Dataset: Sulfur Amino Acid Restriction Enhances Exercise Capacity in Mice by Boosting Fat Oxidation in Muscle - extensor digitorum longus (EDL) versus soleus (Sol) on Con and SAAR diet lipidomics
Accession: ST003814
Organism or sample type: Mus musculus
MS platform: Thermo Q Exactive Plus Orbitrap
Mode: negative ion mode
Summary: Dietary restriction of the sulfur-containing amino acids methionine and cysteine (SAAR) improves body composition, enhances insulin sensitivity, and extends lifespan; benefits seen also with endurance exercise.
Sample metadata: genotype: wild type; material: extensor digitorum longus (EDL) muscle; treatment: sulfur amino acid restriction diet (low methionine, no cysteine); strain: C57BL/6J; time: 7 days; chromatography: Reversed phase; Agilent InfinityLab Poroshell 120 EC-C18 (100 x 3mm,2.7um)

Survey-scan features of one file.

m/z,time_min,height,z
265.849,5.57,5.7e5,-
258.819,5.57,3.4e5,-
218.006,5.57,2.6e5,-
299.866,5.57,2.5e5,-
467.250,5.57,2.2e5,-
271.835,5.57,2.0e5,-
427.174,5.57,1.9e5,-
269.838,5.57,1.9e5,-
718.315,5.57,1.8e5,-
401.183,5.57,8.7e4,-
341.109,5.59,5.5e5,-
297.869,5.59,2.5e5,-
452.223,5.59,1.1e5,-
267.981,5.59,9.2e4,-
217.039,5.59,8.4e4,-
263.994,5.62,1.8e5,-
465.235,5.66,3.4e5,-
391.199,5.66,1.5e5,-
541.286,5.66,9.9e4,-
256.822,5.69,3.6e5,-
220.996,5.69,9.6e4,-
455.169,5.71,2.9e5,-
397.164,5.71,2.4e5,-
299.829,5.71,2.3e5,-
389.182,5.73,2.7e5,-
421.173,5.73,1.8e5,-
575.248,5.73,1.1e5,-
524.280,5.73,9.4e4,-
377.219,5.76,1.9e5,-
399.160,5.76,8.6e4,-
245.140,5.81,1.1e5,-
303.182,5.83,1.6e5,-
242.148,5.85,1.3e5,-
492.254,5.85,1.1e5,-
381.133,5.88,2.8e5,-
482.188,5.90,1.4e5,-
436.228,5.90,1.4e5,-
405.214,5.90,1.2e5,-
457.149,5.90,8.8e4,-
451.256,5.95,2.0e5,-
249.114,5.97,1.2e5,-
265.108,5.97,9.3e4,-
287.129,6.02,2.1e5,-
403.018,6.04,2.4e5,-
405.015,6.04,2.0e5,-
365.137,6.04,9.3e4,-
730.359,6.07,1.6e5,-
303.161,6.07,1.3e5,-
339.145,6.07,1.1e5,-
298.943,6.07,1.1e5,-
313.145,6.09,7.3e5,1
803.392,6.09,2.7e5,-
473.987,6.09,1.8e5,-
475.984,6.09,1.8e5,-
877.429,6.09,9.3e4,-
461.276,6.09,8.9e4,-
413.195,6.09,8.5e4,-
201.150,6.11,2.8e5,-
235.098,6.11,2.7e5,-
273.171,6.11,2.1e5,-
435.260,6.11,1.1e5,-
617.259,6.14,2.7e5,-
570.241,6.14,1.7e5,-
691.294,6.14,1.7e5,-
418.217,6.14,1.0e5,-
718.314,6.14,9.3e4,-
403.198,6.16,5.1e5,-
669.334,6.18,7.5e5,1
743.371,6.18,3.4e5,1
705.311,6.18,2.4e5,-
508.249,6.18,2.1e5,-
331.155,6.18,1.9e5,-
817.409,6.18,1.4e5,-
561.217,6.18,1.2e5,-
345.192,6.18,1.1e5,-
223.029,6.18,1.0e5,-
631.276,6.21,6.3e5,1
510.219,6.21,5.0e5,-
584.257,6.23,4.7e5,-
555.222,6.23,4.1e5,-
799.397,6.23,2.7e5,1
471.164,6.23,2.0e5,-
610.063,6.23,1.3e5,-
545.237,6.25,5.1e5,-
493.230,6.25,4.8e5,-
801.413,6.25,3.1e5,-
621.275,6.25,2.1e5,-
259.155,6.25,1.7e5,-
541.207,6.25,1.6e5,-
727.376,6.28,6.9e5,1
469.185,6.28,5.6e5,-
725.361,6.28,5.5e5,1
445.209,6.28,5.0e5,-
490.018,6.28,4.8e5,-
492.015,6.28,4.6e5,-
481.185,6.28,3.6e5,-
547.236,6.28,3.0e5,-
411.179,6.28,2.8e5,-
389.197,6.28,2.6e5,-
572.257,6.28,2.5e5,-
609.277,6.28,2.3e5,-
761.336,6.28,2.0e5,-
763.353,6.28,2.0e5,-
741.355,6.28,1.9e5,-
297.135,6.28,1.7e5,-
689.319,6.30,4.8e5,1
501.212,6.30,2.2e5,-
462.244,6.30,2.0e5,-
467.206,6.32,7.7e5,-
615.282,6.32,7.6e5,1
687.301,6.32,4.8e5,1
491.214,6.32,4.6e5,-
475.219,6.32,3.4e5,-
435.187,6.32,3.0e5,-
629.259,6.32,2.6e5,-
469.204,6.32,2.3e5,-
269.155,6.32,2.2e5,-
494.224,6.32,2.2e5,-
389.219,6.32,2.0e5,-
496.204,6.32,1.6e5,-
485.217,6.32,1.6e5,-
541.242,6.35,7.2e5,1
711.381,6.35,4.9e5,-
287.187,6.35,3.8e5,-
341.161,6.35,3.7e5,-
667.318,6.35,3.7e5,-
387.204,6.35,3.5e5,-
614.268,6.35,2.7e5,-
785.418,6.35,2.6e5,-
626.305,6.35,2.3e5,-
671.350,6.35,2.2e5,-
471.201,6.37,8.1e5,-
268.192,6.37,7.9e5,-
609.313,6.37,5.2e5,1
951.466,6.37,4.7e5,-
505.230,6.37,4.3e5,-
359.172,6.37,3.6e5,-
568.262,6.37,3.6e5,-
498.220,6.37,3.2e5,-
473.197,6.37,3.2e5,-
640.284,6.37,3.1e5,-
271.155,6.37,3.0e5,-
387.167,6.37,2.6e5,-
431.193,6.37,2.2e5,-
511.197,6.37,2.0e5,-
611.292,6.39,7.9e5,-
637.344,6.39,7.6e5,1
357.229,6.39,5.7e5,-
783.403,6.39,5.6e5,-
427.234,6.39,5.6e5,-
535.241,6.39,4.6e5,-
477.199,6.39,4.5e5,-
579.267,6.39,4.3e5,-
685.329,6.39,4.1e5,-
221.082,6.39,3.5e5,-
415.198,6.39,3.3e5,-
598.273,6.39,2.2e5,-
714.320,6.39,2.1e5,-
385.188,6.39,2.0e5,-
839.368,6.42,6.4e5,-
357.192,6.42,6.3e5,-
473.986,6.42,5.0e5,-
593.318,6.42,4.4e5,-
475.983,6.42,4.3e5,-
599.287,6.42,3.9e5,-
647.269,6.42,3.9e5,-
673.323,6.42,3.5e5,-
515.249,6.42,3.2e5,-
495.244,6.42,3.1e5,-
419.194,6.42,3.1e5,-
337.239,6.42,3.1e5,-
329.161,6.42,3.0e5,-
373.223,6.42,2.8e5,-
367.177,6.42,2.5e5,-
465.190,6.42,2.5e5,-
483.260,6.42,2.2e5,-
285.171,6.44,7.9e5,-
573.233,6.44,7.5e5,-
613.265,6.44,6.9e5,-
593.282,6.44,6.6e5,-
792.350,6.44,5.1e5,-
459.225,6.44,4.6e5,-
581.318,6.44,4.2e5,-
600.251,6.44,3.6e5,-
435.261,6.44,3.0e5,-
575.229,6.44,2.8e5,-
419.266,6.44,2.7e5,-
487.219,6.44,2.5e5,-
643.274,6.44,2.3e5,-
861.434,6.46,8.5e5,1
709.366,6.46,7.8e5,1
415.234,6.46,6.3e5,-
551.306,6.46,4.5e5,-
523.235,6.46,4.5e5,-
745.342,6.46,4.0e5,-
327.182,6.46,3.9e5,-
329.140,6.46,3.8e5,-
529.242,6.46,3.5e5,-
935.470,6.46,3.4e5,-
538.252,6.46,3.4e5,-
